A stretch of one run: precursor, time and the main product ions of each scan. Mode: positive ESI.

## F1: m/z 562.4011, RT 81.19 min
544.7039:100 545.5135:44 279.2568:27 550.6144:23 527.5386:17 501.9863:15 503.2560:14 517.4875:14 526.4772:13 278.3110:13 308.2701:12 321.2859:12 397.2999:11 499.6990:11 477.4783:11 445.3353:11 237.0861:9 420.3724:9 366.3106:8 346.3513:8 435.3873:8 406.3723:7 121.1478:7 276.2108:7 324.3401:7 478.5731:7 370.0984:7 555.8567:7 548.2757:7 283.1603:7 552.3970:7 332.1149:6 229.1371:6 371.3658:6 461.3674:6 429.4625:6

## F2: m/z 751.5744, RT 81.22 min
364.3331:100 733.6689:67 365.3116:65 390.2976:39 391.4055:34 277.3019:33 388.3269:27 393.2831:24 362.3573:21 627.6954:15 387.4182:14 392.3104:13 361.2586:12 645.9045:11 653.7137:11 587.5986:9 507.9384:9 407.2449:9 590.8835:8 615.2769:8 559.3800:8 356.8522:8 610.6771:8 347.4019:7 465.4326:7 537.4354:6 359.2633:6 520.8654:6 397.4626:6 441.4479:6 561.6677:6 552.6148:6 477.4379:6 737.5245:5 605.5959:5 672.4891:5

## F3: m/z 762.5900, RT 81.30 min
184.0049:100 577.6277:45 185.0677:22 186.0947:14 744.6833:10 719.4973:6 378.3620:6 385.3600:6 745.6567:5 727.7728:4 475.4247:3 476.5533:3 344.3211:2 613.0267:2 621.6820:2

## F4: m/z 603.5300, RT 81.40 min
265.2154:100 341.3707:58 263.2335:19 529.5657:18 247.2039:16 321.3048:16 319.3949:11 585.7216:10 313.3666:8 266.2457:7 347.3061:6 137.0921:6 267.2532:5 586.5750:5 303.3578:5 519.2957:5 547.4599:4 543.4355:4 445.3965:4 165.2104:4 568.3985:3 587.3914:3 558.1160:3 337.3526:3 521.3648:3 333.1690:3 189.1809:3 305.2211:3 594.6784:3 559.5221:3 545.3244:3 233.2890:3 339.3865:3 511.6074:3 279.2368:3 361.1752:3

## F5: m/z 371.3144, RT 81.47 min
259.1552:100 147.0179:34 129.0015:31 241.0555:28 355.1442:22 353.2125:4 265.1983:4 354.1480:4 111.0850:4 177.0682:2 343.2313:2 283.3451:2 133.0987:2

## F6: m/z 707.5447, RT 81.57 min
184.0161:100 185.0007:37 581.4254:25 561.6702:21 689.8448:17 690.7005:15 580.5401:13 583.7234:11 575.5814:11 646.0539:8 592.5981:7 663.2527:6 647.6749:6 441.7005:5 587.7024:5 675.7612:5 546.3644:5 665.3268:5 571.6502:5 492.4184:4 513.6802:4 578.4885:4 365.9101:3 215.0077:3 341.7359:3 609.7776:3 451.4869:3 661.5070:3 498.4034:3 284.2496:3 555.3641:3 595.4752:3 186.1695:3 397.1707:2 175.1179:2 626.5228:2

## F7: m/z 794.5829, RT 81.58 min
184.0729:100 198.9734:11 523.4677:6 146.9804:4 463.2126:3 266.9581:3 95.0847:3 495.4407:3 248.2755:3 623.9506:3 267.1745:3 228.0012:3 145.1762:3 175.8593:3 120.8575:2

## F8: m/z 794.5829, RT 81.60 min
523.5032:100 521.4612:43 549.4905:39 653.6571:33 735.6558:32 184.0994:25 535.5151:21 776.5887:16 777.7201:15 537.5466:14 459.3246:12 551.4874:12 495.5079:12 457.3110:9 509.5487:9 577.6390:7 437.2744:7 438.3459:5 463.3301:5 563.5993:4 614.6590:4 635.8340:3 522.6366:3 464.3969:3 651.4448:3 538.6305:3 524.9624:3 623.6682:2 536.6934:2 647.5986:2 622.5374:2 507.7208:2 648.6437:2

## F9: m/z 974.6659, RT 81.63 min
701.7372:100 655.6656:85 843.6562:84 627.5637:67 844.4888:52 691.2657:51 757.8630:49 838.6348:38 938.5258:37 957.9158:36 605.6376:35 551.4690:33 761.0526:32 916.7842:32 588.0602:28 750.5909:28 689.8670:27 704.0726:27 732.8490:26 845.1365:26 717.7722:25 834.6003:25 956.8828:25 915.1677:25 710.5192:23 860.7522:23 709.8577:23 693.0235:22 632.5157:21 339.2709:21 630.9267:19 687.7639:19 628.8812:18 369.2694:18 589.5323:16 816.6777:16

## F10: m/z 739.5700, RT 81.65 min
603.6761:100 265.2137:76 303.3289:62 475.3943:58 210.9992:31 401.2986:29 604.8070:29 680.6447:19 247.2802:18 321.3262:16 419.3903:16 721.8766:15 155.0379:14 457.2958:14 683.6042:14 205.1713:13 585.6696:12 598.7131:11 285.1629:10 721.2039:10 529.4545:10 497.2255:8 722.6844:8 465.6682:8 696.6082:7 477.2256:5 266.1901:5 173.1307:5 606.7452:4 275.2564:4 191.0374:4 379.3384:4 339.3036:4 309.2992:4 304.3545:4 538.5538:4

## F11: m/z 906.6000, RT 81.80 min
821.6718:100 889.7850:36 605.6592:34 283.2242:29 646.6807:29 847.4986:22 607.7640:19 775.6579:18 606.7160:17 747.6060:17 633.9793:17 624.6522:14 650.5870:13 311.3730:12 761.7084:12 888.7047:12 645.6567:12 625.6589:11 579.5596:10 301.0629:10 782.5364:9 598.7179:9 400.2384:8 635.6525:8 577.8830:8 643.6453:8 739.6259:7 890.4686:7 596.3198:7 610.6122:7 415.2435:7 288.0365:7 784.9241:6 601.3763:6 744.8241:6 602.7722:6

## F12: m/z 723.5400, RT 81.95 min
599.6456:100 706.6179:42 705.7625:24 625.6965:14 536.6113:13 664.6411:11 608.4150:11 249.2477:8 607.3958:8 451.4666:7 364.2946:7 577.5944:7 502.0104:6 425.1630:5 680.5858:5 341.3963:5 360.3620:4 514.2369:4 460.3452:4 681.4496:3 687.8565:3 336.4081:3 454.4652:3 663.5424:3 575.4880:3 467.4551:3 517.4897:3 461.5343:3 419.3534:3 340.2768:3 597.3511:3 221.2421:2 405.1934:2 606.4592:2 666.6907:2 372.3430:2

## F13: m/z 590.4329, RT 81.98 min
573.4496:100 572.6996:21 555.5789:11 531.5280:6 530.4486:6 582.4135:5 477.3278:5 554.6135:5 447.3283:4 578.3683:4 475.7350:4 503.4906:4 549.2484:4 571.7344:4 581.4351:4 255.1690:4 339.1284:3 418.5012:3 436.6604:3 491.8803:3 177.2170:3 396.2922:3 489.3626:2 220.2033:2 333.0687:2 505.8702:2 486.5416:2 497.5460:2 351.2094:2 455.3412:2 535.6006:2

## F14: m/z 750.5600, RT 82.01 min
364.2774:100 387.2838:86 390.2462:80 732.5281:72 392.3667:30 609.6736:28 707.7061:23 626.6304:13 361.3574:9 365.2979:7 359.3004:5 363.3683:5 184.0043:5 366.3937:5 522.7091:4 604.7419:4 733.5481:4 592.0707:4 479.5821:4 341.4223:3 283.2418:3 463.4121:3 552.6558:3 266.1755:3 339.1672:3 621.4713:3 565.7036:3 679.8203:3 386.4434:2 607.9380:2 691.5417:2 298.3520:2 663.7199:2 652.8421:2 579.6699:2 185.0908:2

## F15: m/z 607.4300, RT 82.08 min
551.3747:100 266.2426:23 265.2762:18 267.2532:17 598.7917:16 495.4586:13 322.3647:11 268.2866:10 248.2701:7 552.4902:6 589.4514:5 590.4255:5 532.6277:5 321.2926:4 547.8198:4 341.4044:3 136.1782:3 135.1139:3 328.3574:3 323.2457:3 165.1096:3 533.5388:2 600.0677:2 301.1534:2 111.0682:2 480.4949:2 179.1582:2 270.8465:2

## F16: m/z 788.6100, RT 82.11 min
184.0288:100 603.6487:51 729.6926:13 647.6382:12 771.7501:10 185.0243:10 770.7861:9 607.5065:8 745.7878:6 531.6496:4 753.8080:4 606.7422:3 545.4637:3 604.4701:3 560.4921:3 409.3414:3 746.5758:3 656.5009:2 733.4547:2 461.1669:2 730.3901:2

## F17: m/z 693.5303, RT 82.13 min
675.7010:100 184.0582:79 647.2858:46 231.1982:43 356.8437:36 676.5262:35 685.3018:27 656.1554:26 233.1369:22 318.2384:22 547.2598:20 442.3461:19 327.8087:17 531.7917:16 501.9769:15 436.3247:14 381.4668:14 674.6061:14 638.0275:14 608.3755:13 632.4447:12 401.3940:12 508.4806:12 649.1086:12 310.3705:12 537.5962:11 349.3676:11 593.5501:10 389.4529:10 166.1169:10 405.4158:9 487.5239:9 159.1680:9 637.0234:8 182.1976:8 481.4753:8

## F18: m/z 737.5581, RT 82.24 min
263.2209:100 719.7877:37 663.6843:32 475.3112:28 449.4432:12 702.7496:10 468.3486:10 720.5704:9 264.1465:8 601.5855:8 709.4982:8 652.4975:8 604.6753:8 366.4269:7 184.0592:7 519.2951:6 492.5341:6 694.8422:6 459.8796:6 611.5219:6 681.5671:6 651.5196:5 529.3661:5 595.7502:4 606.5478:4 721.8521:4 522.7819:4 641.3735:4 664.6978:4 576.7929:4 691.4349:3 211.0675:3 673.5401:3 610.5861:3 187.2183:3 177.1835:3

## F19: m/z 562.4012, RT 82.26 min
544.3977:100 545.5510:90 526.5602:75 282.2732:44 256.2738:41 279.2621:35 209.1412:29 337.3400:29 542.9801:26 457.2669:25 540.0522:24 291.3298:23 475.0916:23 361.4404:22 312.1905:22 502.4641:18 395.3427:16 248.2253:15 527.4265:15 272.1899:14 465.9196:14 552.3099:14 367.2823:14 448.2149:13 503.1224:13 491.3624:13 189.7871:12 435.4924:11 269.0205:11 520.6588:11 289.9250:10 535.2013:10 321.9002:9 237.1872:9 251.2935:8 389.6518:7

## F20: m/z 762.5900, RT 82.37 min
184.0872:100 577.6115:31 185.0636:14 186.0696:12 745.6257:9 621.6373:7 744.7844:5 705.8173:3 475.4572:3 702.5067:3 719.8642:3 309.1985:2 476.5066:2 204.0369:2 506.4297:2 480.5784:2

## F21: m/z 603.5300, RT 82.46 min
265.2245:100 341.2885:57 321.3164:23 529.6094:18 263.2141:14 319.2553:14 247.3100:13 547.6107:10 149.1380:10 586.6230:9 339.2917:8 585.5487:8 163.2086:7 333.2330:6 135.1581:6 595.0722:6 267.3258:5 266.2119:5 245.2056:4 291.2817:4 323.3282:4 159.1124:4 175.2080:3 313.3378:3 165.1485:3 304.9468:3 287.2395:2 568.5320:2 472.4201:2 445.4783:2 285.3036:2 559.3764:2 314.3293:2 347.3776:2 511.6006:2 177.0126:2

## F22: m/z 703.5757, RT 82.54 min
184.0185:100 685.6897:20 364.2274:18 365.2184:16 686.6395:7 695.2091:4 605.5805:4 340.2711:3 643.6223:3 422.4395:2 184.9487:2

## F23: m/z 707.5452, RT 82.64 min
184.0152:100 689.7025:26 185.0065:23 592.5535:19 566.7305:8 580.7169:7 583.7126:6 561.6929:5 570.5175:5 453.2966:5 665.6207:5 441.3480:5 283.2798:5 647.4550:4 581.6670:4 469.4296:4 589.4971:4 677.7583:3 454.5314:3 672.6199:3 538.2957:3 266.1438:3 595.5868:3 690.3655:3 609.6287:3 614.0056:3 213.1585:3 278.2501:2 691.1770:2 664.5089:2 348.4233:2 545.5247:2 270.0862:2 603.6296:2 277.2593:2 663.6827:2

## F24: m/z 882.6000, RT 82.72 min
622.5020:100 599.5602:50 287.0210:49 600.6375:33 795.6889:26 797.6453:25 823.8569:21 625.5836:19 621.6619:18 822.7287:17 626.6061:17 581.5818:17 609.1524:14 607.7403:14 697.3965:13 623.6071:13 578.5439:13 597.5882:12 288.1575:11 864.9041:10 609.8425:10 866.0438:10 601.6931:9 856.6719:8 741.3517:8 679.8889:8 579.6929:8 580.6877:8 283.0293:7 752.0576:7 508.4648:7 847.7665:6 577.7166:6 696.3677:6 611.2974:5 773.4555:5

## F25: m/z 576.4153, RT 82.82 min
558.6071:100 559.5922:83 489.4787:45 340.4047:37 339.2979:33 540.4446:32 334.2753:30 512.7786:25 166.1282:18 532.5962:17 419.2873:17 319.3029:16 521.2213:16 511.4709:16 428.3051:15 441.2922:14 263.7095:14 517.4875:14 292.2965:13 265.2686:13 403.1743:13 535.1198:13 313.3452:12 250.3015:12 286.2325:12 557.5374:11 464.4423:11 304.3530:11 238.1100:10 249.2759:10 298.3349:10 157.1864:9 413.2241:9 314.3881:9 136.0283:9 147.1798:9

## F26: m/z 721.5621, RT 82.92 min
184.0732:100 185.0774:13 653.3708:6 532.4639:6 331.3397:5 311.8503:5 411.8797:4 572.6319:4 573.1136:4 428.8312:4 97.8560:4 178.2156:4

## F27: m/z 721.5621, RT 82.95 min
184.1165:100 606.4811:73 595.4490:70 704.5745:34 615.9342:20 661.4789:19 597.7519:18 185.0662:17 703.6807:15 609.6907:11 581.3395:10 677.6252:9 623.5964:8 283.1613:7 619.5237:6 466.3017:6 379.1274:6 675.4745:6 589.5241:6 381.7413:6 256.2756:5 449.0950:5 596.6514:4 358.2344:4 314.2792:4 471.4741:4 462.4691:3 570.7407:3 331.6682:3 337.2789:3 566.5179:2 343.2266:2 313.3255:2 467.8785:2

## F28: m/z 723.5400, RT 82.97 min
599.6357:100 664.7072:18 706.4808:16 249.2104:13 705.6260:13 466.4726:9 364.3674:8 577.5466:8 607.9901:8 597.3171:8 707.1270:6 679.5436:6 625.7069:6 218.2626:5 641.3644:4 704.6601:4 347.8350:4 359.3261:4 292.1170:4 663.6517:4 538.6621:4 603.6005:4 613.5526:3 414.1150:3 357.9785:3 688.1284:3 675.4730:3 703.7242:3 559.6942:3 360.3651:3 309.2898:3 680.4620:3 443.2880:2 549.6196:2

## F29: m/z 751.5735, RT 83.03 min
364.2838:100 390.3118:53 365.3494:33 388.3628:25 663.5790:24 387.4225:24 277.2685:19 733.5204:17 391.2857:17 734.3527:14 590.1179:12 649.3544:12 610.6079:11 629.1198:11 443.9312:9 627.7658:9 362.2152:9 511.2292:9 653.6909:7 692.6700:7 732.0073:7 534.2704:7 313.2834:7 508.5566:6 742.7682:6 441.2684:6 393.3751:6 612.9088:6 361.2036:6 289.2731:6 269.3038:5 545.5071:5 507.4190:5 185.0414:4 625.5294:4 494.3444:4

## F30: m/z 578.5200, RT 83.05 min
265.2792:100 266.2980:92 322.1470:75 239.1937:62 240.2401:50 504.5733:48 561.5904:43 560.5878:40 221.2730:27 248.2986:23 314.3685:21 477.2030:17 238.2377:17 533.5939:15 569.8874:15 123.1135:12 505.6922:12 135.1230:10 514.9414:10 227.1738:9 267.2777:9 542.6611:8 313.3034:8 327.0908:8 304.1664:8 562.5514:8 377.1699:8 414.2679:7 294.3554:7 151.1487:7 403.4051:7 286.2122:7 492.9992:7 472.4332:6 237.2771:6 125.1584:6

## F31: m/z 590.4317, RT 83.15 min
573.4240:100 572.6050:16 529.1354:7 308.2901:5 460.4847:5 373.9287:5 385.4221:4 541.7289:4 454.4059:4 251.0819:4 515.5231:4 289.2636:4 341.2969:3 571.5412:3 379.2450:3 544.3470:3 334.2917:3 530.0308:3 546.6242:3 498.5251:3 508.6677:3 313.2634:3 548.4843:3 339.3821:3 221.2071:3 267.2808:2 307.3632:2 489.5442:2 482.7998:2 569.0963:2 207.1966:2

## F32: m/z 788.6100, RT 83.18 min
184.0390:100 603.5956:50 647.6408:20 729.6024:18 745.6672:10 185.0279:9 771.3072:7 606.5021:6 607.3447:6 186.1173:6 558.4811:5 559.6777:4 730.6539:4 533.6448:4 505.3426:4 532.5640:4 518.5591:4 746.6659:4 491.4580:3 617.4943:3 545.6309:3 653.3762:2 534.5037:2 597.6694:2 677.1498:2 648.6179:2

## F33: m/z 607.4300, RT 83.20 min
551.4071:100 267.2277:25 266.2773:24 265.2430:24 598.6904:16 589.4905:7 268.3121:7 495.3046:6 552.3757:5 249.2620:4 325.3074:4 342.3833:4 588.6445:4 290.6799:3 590.3495:3 532.8198:3 279.3433:3 300.2135:3 247.1870:3 414.8591:3 467.0119:3 322.4022:2 293.2598:2 301.1318:2 600.1585:2

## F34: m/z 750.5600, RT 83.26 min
364.3346:100 732.7543:69 390.2751:61 387.3497:42 392.2982:19 361.2746:18 609.6743:17 365.2615:13 359.3543:9 707.5281:8 734.3256:8 732.0561:6 388.8240:6 184.1093:5 452.7870:4 507.4163:4 366.2164:4 626.5869:4 663.5129:3 579.8001:3 302.2824:3 738.9922:3 728.7530:3 650.4801:3 393.6692:2 614.1619:2 568.9638:2 722.9226:2

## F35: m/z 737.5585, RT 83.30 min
263.2267:100 613.7084:47 719.5854:38 611.4329:35 663.5125:35 625.4384:34 720.2492:29 184.0970:26 601.5405:25 466.4661:24 475.3081:21 720.8665:18 664.6754:17 678.4630:16 154.8939:16 441.4587:15 476.4493:15 597.6240:15 397.3225:14 643.1265:13 483.3979:12 289.2823:12 681.5214:12 677.5823:11 457.1286:11 245.2778:11 240.1808:9 473.4180:9 501.3604:9 402.4513:9 339.1130:9 455.2982:9 350.8726:9 506.3730:8 528.6754:8 413.4267:8

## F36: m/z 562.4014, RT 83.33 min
544.4880:100 545.4769:87 465.7506:56 279.2769:46 255.2541:44 518.0173:34 500.4967:33 399.9711:31 282.3512:30 389.3703:29 219.2782:28 412.2004:27 426.1884:26 427.1783:23 516.3674:18 507.2632:17 254.2800:16 251.0437:16 527.4643:15 186.0561:15 461.4548:15 152.1965:15 526.5975:14 391.4705:14 261.2539:14 270.2641:13 217.2732:12 264.2758:12 475.3324:12 547.1799:12 338.9134:11 210.0227:11 417.1916:11 556.3597:11 520.3923:10 329.3634:10

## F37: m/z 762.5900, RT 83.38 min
184.0024:100 577.5995:31 184.9597:27 186.0211:12 378.3617:10 744.8387:6 719.6585:5 621.4510:5 745.5787:5 519.7527:3 497.4304:3 656.6953:3 743.7322:2 476.4677:2

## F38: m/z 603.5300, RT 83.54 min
265.2657:100 341.3474:60 321.3362:24 529.6282:21 585.5574:19 247.2884:17 339.3243:12 263.2968:11 135.1237:9 267.2325:9 149.0656:9 547.5363:7 177.1404:7 245.2302:7 313.2573:7 163.1652:6 595.0338:6 137.0841:6 151.1156:5 586.4019:5 269.2052:4 266.3110:4 303.3016:4 191.2263:4 511.6165:4 383.3123:4 158.9823:4 322.3112:4 221.2765:3 173.2261:3 467.1571:3 361.3477:3 129.0068:3 201.2297:3 185.1468:3 268.2514:3

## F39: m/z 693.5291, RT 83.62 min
675.5658:100 184.1207:91 173.1049:74 676.6779:67 657.5988:53 328.1286:39 685.0637:35 185.1182:33 310.3363:30 685.7892:27 299.3746:25 550.6711:22 436.3723:21 593.4180:21 231.1983:21 628.4604:20 682.2241:19 637.6970:17 455.5103:16 309.3503:14 411.2992:14 441.3880:14 659.6097:14 569.6234:14 503.7415:13 404.8255:13 639.2482:13 250.1859:13 263.2472:13 255.0946:12 284.1870:12 544.1117:11 451.4668:11 280.2987:11 635.6021:10 182.2159:9

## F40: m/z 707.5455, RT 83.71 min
184.0550:100 689.7667:23 185.1129:22 583.7395:16 592.4586:12 622.7284:12 561.5516:9 609.4881:8 186.0305:7 454.1962:6 581.5787:5 651.5245:5 690.6799:5 648.5527:5 452.2944:4 478.1795:4 608.5130:4 480.3983:3 445.3469:3 627.6107:3 633.4575:3 595.5977:3 623.4738:3 434.3674:3 647.2532:3 484.3096:3 557.2681:3 481.3047:3 385.2631:3 434.9901:3 580.4722:3 166.0603:2 276.2203:2 628.7121:2 551.6603:2 526.1934:2

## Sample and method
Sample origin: Homo sapiens
Mass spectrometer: LTQ Orbitrap Velos
Preparation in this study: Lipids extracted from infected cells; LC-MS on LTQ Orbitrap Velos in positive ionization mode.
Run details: material: cells; method: lipidomics, positive ionization, LTQ Orbitrap Velos; strain: 2B4; treatment: icSARS-CoV infection; dose: MOI 5; time: 72 h post-infection
Project: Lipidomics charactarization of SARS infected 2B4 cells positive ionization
